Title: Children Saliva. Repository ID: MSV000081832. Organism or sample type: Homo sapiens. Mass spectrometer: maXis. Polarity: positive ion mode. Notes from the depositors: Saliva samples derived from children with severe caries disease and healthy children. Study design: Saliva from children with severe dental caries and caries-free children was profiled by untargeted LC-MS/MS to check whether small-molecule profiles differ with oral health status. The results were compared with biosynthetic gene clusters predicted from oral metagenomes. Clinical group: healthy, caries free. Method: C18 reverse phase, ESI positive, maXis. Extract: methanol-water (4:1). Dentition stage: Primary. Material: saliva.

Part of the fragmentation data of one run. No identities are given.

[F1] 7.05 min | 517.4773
strong (>30%): 515.4570 517.4733
medium (5-30%): 97.1007 123.0821 123.1157 230.9773 255.1810 263.1660 277.2837 292.2564 331.1483 374.3203 442.3655 443.3737 445.3962
weak (<5%): 163.1418 167.0914 245.0851 279.8599 280.2241 291.3026 299.2525 318.8539 369.2553 379.2609 388.3163 390.3235 393.2953 415.3874 444.3870 469.8744 478.2734 481.3243 483.3412 495.1664 515.3970

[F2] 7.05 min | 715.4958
strong (>30%): 369.2396 370.2392
medium (5-30%): 229.0585 238.1833 267.0604 291.2126 313.1764 314.1898 314.2429 315.1784 324.8022 330.0050 343.1883 367.2276 371.1944 397.2354 397.2728 423.2288 430.2523 446.2940 462.0277 463.2676 501.2706 531.7401 589.2190 589.8798 608.9363 619.4363 669.0549 712.3058 715.4974
weak (<5%): 221.9145 344.8755 382.8600 468.2903 594.3383

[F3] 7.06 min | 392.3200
strong (>30%): 123.0073 151.0803 153.0186 159.0480 159.0792 176.0119 189.0533 205.0538 283.1522 291.1922 346.9203 353.1519 359.2105
medium (5-30%): 95.0825 109.0988 111.0764 177.0874 207.0781 261.2585 312.7528 317.1754 348.2629 353.2666 359.1647 362.3693 362.3902 362.8043

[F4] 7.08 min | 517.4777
strong (>30%): 515.4583 517.4713
medium (5-30%): 123.1152 194.0811 230.0587 237.1154 277.2879 343.1934 378.3284 426.3689 441.8115 442.3687 443.2492 444.3805 446.4080 515.3035
weak (<5%): 196.8660 219.2069 234.1466 264.2008 278.9119 279.3137 320.3080 333.1332 361.3024 371.3410 375.6887 376.3295 380.3564 386.3870 388.3143 434.2691 443.3884 458.2712 473.1634 514.4759

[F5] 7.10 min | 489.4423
strong (>30%): 487.3064 489.4409
medium (5-30%): 123.1137 139.9857 161.1358 166.0338 171.1325 172.0530 192.1469 198.1506 251.0544 327.2637 333.0352 350.3049 350.3204 351.3263 371.1771 411.2681 416.3472 416.6993 417.3542 427.1637 431.0803 433.2263 486.3301 487.2530
weak (<5%): 284.0658 348.2945 419.4951 429.1888 433.3524 455.4530 472.3503 484.8081 486.2220

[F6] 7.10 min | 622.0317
strong (>30%): 540.0167 622.0279
medium (5-30%): 194.0674 214.2729 265.9459 268.9846 269.9403 270.9057 277.1879 281.7596 289.9995 307.1140 307.9866 323.8560 329.9601 331.9462 333.9454 334.2228 341.1506 367.2458 369.2444 369.2837 371.1963 415.9688 459.2021 477.9888 483.0326 558.0069 602.9175 604.6743 620.3693
weak (<5%): 314.8672 509.4233

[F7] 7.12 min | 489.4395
strong (>30%): 416.3499 489.4399
medium (5-30%): 122.1027 123.1142 137.0082 233.1601 263.0658 267.0389 323.1051 355.2824 391.3024 405.3554 417.3578 418.3551 426.3398 435.2191 447.1854 469.3071 473.3719 487.1137 487.2471 487.3094 487.4535
weak (<5%): 183.1009 205.1875 241.1009 282.8153 381.0397 390.3932 401.2990 410.2935 429.4115 465.2461 471.3481 486.1210 486.2363

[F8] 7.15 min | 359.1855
strong (>30%): 359.1858
medium (5-30%): 123.1156 165.1621 194.0693 234.1882 237.1123 247.0129 283.1480 283.1836 285.2360 302.3747 305.1901 323.2919 341.2178 357.2428
weak (<5%): 178.9986 267.2601

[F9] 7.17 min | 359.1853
strong (>30%): 91.0617 195.0951 202.0946 249.2516 293.2157 296.3060 298.2326 301.2129 319.1016 341.2025 342.2112 357.2736 359.1856
medium (5-30%): 101.0455 123.0130 131.0654 228.1295 263.1996 277.1769 282.2751 284.1490 284.2601 297.2911 316.1239 337.1991 339.2805 339.3351 343.2120

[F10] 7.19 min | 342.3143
strong (>30%): 282.2768
medium (5-30%): 247.2384 265.2520 283.2841
weak (<5%): 95.0816 97.0998 100.0679 107.0829 109.1014 111.1144 114.0952 121.1103 123.1128 125.1315 129.1050 135.1158 140.1172 142.1169 149.1328 153.1253 155.1386 163.1399 170.1553 173.1394 184.1662 195.8027 198.1828 226.2155 240.2670 243.1027 264.2755 266.2560 284.2853 301.1699 324.3003 340.1851

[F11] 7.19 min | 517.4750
strong (>30%): 515.4606 517.4729
medium (5-30%): 123.1149 181.0499 224.0278 237.0852 238.1726 246.1454 247.2385 282.2716 303.2975 313.1986 333.3110 360.3202 376.3219 378.3311 427.3614 433.1985 442.3733 443.3738 444.3228 444.3820 445.3920 446.4082 483.3643
weak (<5%): 208.1006 289.2892 332.3008 359.2896 361.2823 361.3042 424.0403 442.0496 456.2740 498.2892 515.2944

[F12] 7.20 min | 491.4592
strong (>30%): 491.4569
medium (5-30%): 123.1161 124.1172 127.1505 185.1105 193.0859 194.1248 200.0379 208.0940 212.0960 213.1417 253.1103 288.1059 297.2496 304.2653 305.1166 305.9737 319.1590 373.3549 391.3897 400.3596 416.3594 418.3609 419.3990 433.2564 475.2544 476.2635 488.2894 489.4388
weak (<5%): 208.1355 211.0699 251.0397 252.9096 397.3195 475.2872 489.4053

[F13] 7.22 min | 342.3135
strong (>30%): 282.2814
medium (5-30%): 95.0851 109.0625 114.0895 139.1078 140.8988 151.1467 153.1246 165.1299 167.1428 184.1643 212.2109 265.2664 283.2819 284.2834 323.2928
weak (<5%): 191.1798 212.1797 217.1626 262.8514 282.3435

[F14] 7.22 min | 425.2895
strong (>30%): 425.2895
medium (5-30%): 367.3228 423.2547
weak (<5%): 120.9952 139.0035 180.1099 188.0237 191.0029 206.0745 237.0329 257.2165 260.0919 268.7757 282.2721 285.1501 296.2212 299.1878 307.2069 308.1942 310.2480 320.7917 325.2110 367.2371 367.2831 371.1800 381.2745 381.3391 383.1931 384.2307 384.3009 385.9683 389.2780 401.1758 407.3400 420.1039 423.3107

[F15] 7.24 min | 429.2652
strong (>30%): 429.2649
medium (5-30%): 97.1011 101.0573 149.0980 178.1086 199.1069 255.1613 267.2031 277.1703 307.1425 329.1763 339.2232 368.2423 371.1873 371.2334 382.3382 389.0104 408.2798 427.2286 427.2950 427.3535
weak (<5%): 268.2040 350.1999 368.3257 413.3435 427.1374

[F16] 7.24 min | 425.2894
strong (>30%): 307.1959 425.2911
medium (5-30%): 94.0621 120.9921 137.0894 194.1870 203.0764 203.9981 246.0061 249.9308 286.8341 299.1816 308.2005 330.1839 345.1501 361.3504 361.8188 364.2666 364.9561 366.3560 379.9290 383.1839 385.1902 385.2407 386.2391 386.2747 387.2488 389.2730 389.2999 390.2737 391.2748 405.3681 409.2717 423.2216
weak (<5%): 189.1598 241.9661

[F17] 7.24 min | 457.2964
strong (>30%): 329.1751 457.2994
medium (5-30%): 151.0799 235.0897 287.0309 300.1059 330.1790 455.2441 455.2866 455.3413
weak (<5%): 101.0690 111.1202 154.1305 158.9166 172.9732 190.0426 207.0022 247.1689 273.1399 279.1949 292.1348 331.1079 331.1668 331.3987 342.3803 343.1797 347.1495 371.1968 375.1974 377.2523 379.2016 380.2896 415.0614 423.2848

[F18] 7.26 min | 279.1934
strong (>30%): 279.1914
medium (5-30%): 149.0197 179.1500 192.9563 205.0781 263.1336 277.2101
weak (<5%): 139.1453 157.8951 163.1462 167.1378 206.9997 221.1477 259.1419

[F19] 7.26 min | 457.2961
strong (>30%): 329.1731 331.1665 457.2923
medium (5-30%): 123.1143 125.0705 137.1002 149.0814 153.1236 162.9467 201.1048 233.0605 255.2296 257.2090 259.1486 265.2554 289.1107 317.1807 330.1787 347.2351 363.1082 404.0882 436.9350 454.3211 455.2690
weak (<5%): 307.2542 314.0560

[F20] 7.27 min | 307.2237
strong (>30%): 85.1013 120.9935 305.2485 307.2206
medium (5-30%): 102.9801 103.0084 153.9330 223.0283 235.1032
weak (<5%): 124.1239

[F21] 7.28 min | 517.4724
strong (>30%): 517.4696
medium (5-30%): 123.1153 444.3827 445.3920 515.4589
weak (<5%): 81.0688 84.0813 124.1174 125.1283 127.1116 158.9681 162.9050 177.0833 177.1216 196.1356 208.1293 222.1808 232.0651 252.1957 265.1184 301.2802 304.2464 318.2444 351.3523 356.2852 376.3154 378.3352 379.2898 442.3586 444.1567 445.2125 446.3964 477.8344 501.1292 511.5522 515.3979

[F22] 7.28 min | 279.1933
strong (>30%): 95.0881 111.1033 126.0554 170.1527 198.1801 205.0918 263.2419 265.2487 277.2134 279.1906
medium (5-30%): 127.1115 203.1201 221.2202 226.2101 247.2322 265.2249

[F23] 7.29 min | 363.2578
strong (>30%): 104.9989 113.0595 120.9962 163.1451 175.0412 177.0177 195.0284 304.2606 307.1931
medium (5-30%): 80.9463 107.8946 139.0093 153.1597 156.0086 167.0686 195.0706 204.1833 249.2174 258.8554 259.8629 283.2431 289.1887 305.1354 317.0651 321.8103 343.2629 345.2760 345.3410 361.2645 361.3128
weak (<5%): 338.6839

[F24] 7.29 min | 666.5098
strong (>30%): 329.1714 383.2228 385.2361 386.2431
medium (5-30%): 145.1031 309.0127 331.1651 371.2137 379.2798 384.2214 384.2482 385.1897 385.2918 387.2302 389.2742 527.1600 588.2347
weak (<5%): 158.0339 173.0174 304.2639 310.1398 311.1955 329.2181 335.2199 338.1676 350.2281 376.3151 382.1351 382.3355 390.2035 399.2505 524.1546 545.2405 582.0986 663.6399 664.4604

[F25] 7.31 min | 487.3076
strong (>30%): 487.3088
medium (5-30%): 459.2757 485.2844 485.3264
weak (<5%): 85.1052 169.1908 208.0900 221.8103 227.0554 229.0295 241.2234 284.8265 297.1204 303.0682 304.2370 319.1200 322.0883 323.2982 335.1155 337.2041 350.2625 359.2484 364.1416 375.9558 382.2787 385.1963 386.9883 400.2916 416.3653 427.0040 439.1785 444.1849 446.9028 460.2772 481.2879 485.2454

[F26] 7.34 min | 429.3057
strong (>30%): 123.1142 326.9594 373.1963 413.3123
medium (5-30%): 109.0986 120.9961 139.1099 139.9864 151.0905 177.1416 177.1749 183.1680 188.1505 191.1404 216.0694 232.0605 291.9665 312.0775 329.1655 347.3206 349.0989 353.2574 364.2849 367.1764 367.2928 368.3167 372.2100 382.1947 383.2445 411.3041 414.3493 425.0055 427.0020 427.2455 427.3267

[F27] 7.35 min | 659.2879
strong (>30%): 659.2794
medium (5-30%): 184.0632 190.0720 196.0919 204.1520 261.1099 281.0511 350.2196 351.2170 375.3116 379.4166 380.2940 472.2588 492.2420 574.9768 575.4216 580.4876 603.0658 623.0704 634.4145 637.2753 638.2946 639.3085
weak (<5%): 323.2931 416.8130 418.8302 516.7832 619.1428

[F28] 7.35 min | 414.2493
strong (>30%): 414.2478
medium (5-30%): 100.0452 107.0535 117.0809 124.1191 141.0268 149.1320 151.0099 151.0228 167.0222 168.0531 184.0447 184.0744 187.0204 193.1914 220.8573 228.2324 232.1100 235.1837 249.1352 276.1981 279.2880 337.3030 371.1907 394.2362 395.3662 396.2734 397.2931 412.0940
weak (<5%): 329.7675 350.3817

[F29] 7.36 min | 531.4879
strong (>30%): 531.4846
medium (5-30%): 123.1172 458.4012 529.4677
weak (<5%): 97.0925 167.0876 175.1495 191.1480 209.1297 209.2303 234.1811 251.1323 258.1792 266.2108 304.2994 313.1726 313.7626 329.1984 371.3618 371.7396 385.2905 387.4002 392.3428 396.1358 399.2199 412.3992 430.4110 431.3996 438.8615 459.4025 460.3970 461.6878 493.3409 515.4753 516.3458 529.3224

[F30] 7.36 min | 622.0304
strong (>30%): 622.0339
medium (5-30%): 111.1135 167.9388 225.9860 226.9099 227.9283 264.1218 281.2119 290.9245 291.9630 309.9518 313.9166 319.2291 324.2298 353.9651 371.9862 380.2790 436.2206 455.9814 481.3458 540.0201 541.0265 568.2736 619.3548
weak (<5%): 297.2109 314.9438 395.9728 416.0368 449.4360 465.2110 475.9985 495.9960 498.4622 542.0171 548.3232 563.2548

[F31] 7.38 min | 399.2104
strong (>30%): 399.2071
medium (5-30%): 93.0678 99.0229 115.9606 138.1341 141.9820 166.0879 169.1088 172.8835 193.0958 211.0913 215.1736 233.2001 233.9003 275.1781 291.3019 299.1261 316.2599 327.1779 330.1073 339.3360 340.2065 353.3107 365.7524 376.1939 396.2816 397.3824

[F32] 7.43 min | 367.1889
strong (>30%): 142.9368 367.1859
medium (5-30%): 109.0965 120.9921 137.0564 167.1808 172.0953 183.0871 190.1616 199.0063 199.0540 248.2455 274.2498 289.1924 311.1661 327.7534 333.3063 341.2419 348.3053 349.2475 365.2720 365.3063 365.4444
weak (<5%): 163.1530

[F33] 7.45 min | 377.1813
strong (>30%): 102.9842 190.9811 191.9840
medium (5-30%): 85.0991 89.0239 109.0984 113.1369 121.0010 127.1374 148.9914 151.1499 172.9698 177.0864 191.0070 191.8916 195.0968 201.9254 259.2314 276.2604 331.2188 345.2005 359.2894 361.3274 375.1125 375.2892 375.3271

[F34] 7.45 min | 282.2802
strong (>30%): 95.0504 95.0837 107.0878 125.0980 137.1312 138.0943 155.1772 167.1419 195.1740 199.1888 211.1376 245.2218 247.2452

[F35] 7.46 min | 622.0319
strong (>30%): 175.1330 622.0294
medium (5-30%): 117.1075 123.0861 202.0658 206.9640 222.9371 225.9823 233.1720 244.1139 246.1452 270.9259 272.8943 289.9881 309.9503 311.2199 333.9420 343.2663 351.9534 353.9702 406.9590 414.3005 439.0782 455.9888 457.2878 459.0015 476.0153 478.1143 486.1594 488.3765 492.1363 556.0247 605.4888 618.5620 619.3759 620.0869

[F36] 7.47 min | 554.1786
strong (>30%): 223.0620 355.0703 371.0999 372.1020
medium (5-30%): 207.0324 224.0577 225.0426 266.9981 281.0493 282.0511 285.0077 297.0843 299.0606 356.0665 357.0624 373.0964
weak (<5%): 208.0314 226.0417 227.0464 248.9857 265.0215 267.9968 268.9753 268.9901 283.0352 283.0509 284.0325 286.0163 287.0016 298.0807 300.0648 315.0831 341.0203 445.1203 446.1173 519.1306

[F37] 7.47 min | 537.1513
strong (>30%): 223.0660 266.9973 281.0503 285.0057 355.0707 371.1008
medium (5-30%): 149.0410 207.0319 215.0905 222.8208 224.0605 225.0504 248.9922 252.9666 265.0155 268.9970 282.0567 283.0267 286.0089 297.0840 299.0670 301.0512 322.0806 328.1692 341.0162 356.0673 357.0719 357.1148 372.0979 373.0988 374.1000 445.1162 457.3463 462.3447 489.7935 492.3318

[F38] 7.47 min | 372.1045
strong (>30%): 266.9994 355.0658 356.0644
medium (5-30%): 91.0566 120.9955 121.1002 127.1457 128.9571 199.0730 207.0267 222.9350 226.1049 245.0156 250.9751 268.0032 268.9833 270.9836 281.0466 285.0059 286.0033 287.0054 297.2414 299.0631 300.0599 313.2097 315.2867 326.0468 339.0374 355.3006 355.3248 355.9656 357.0695 358.1246 370.3513 370.3983 372.1041

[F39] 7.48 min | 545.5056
strong (>30%): 543.4831 545.5025
medium (5-30%): 123.1172 140.1417 166.0847 177.1248 192.0974 217.1566 277.2032 280.2319 290.0101 308.3325 309.0839 321.0216 333.3407 355.2823 372.7748 386.3409 388.3573 404.3517 430.3398 452.3633 470.3905 471.3969 472.4205 478.9471 486.0299 507.8560 509.3830 523.6625 543.1611 543.5916
weak (<5%): 367.1856 382.9675 444.3146 543.5516

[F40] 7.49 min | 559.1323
strong (>30%): 559.1324
medium (5-30%): 373.0993
weak (<5%): 101.0624 123.1176 184.8901 191.1665 208.0290 210.9288 217.0309 219.1698 223.0589 226.0608 268.0083 268.9991 283.0459 299.0608 300.0639 301.0604 301.2087 302.0608 303.2170 313.1320 323.0803 340.0420 340.9400 352.1942 357.0652 361.0240 363.3359 371.1004 374.1009 386.1927 432.8376 477.6927 495.9592 519.6602
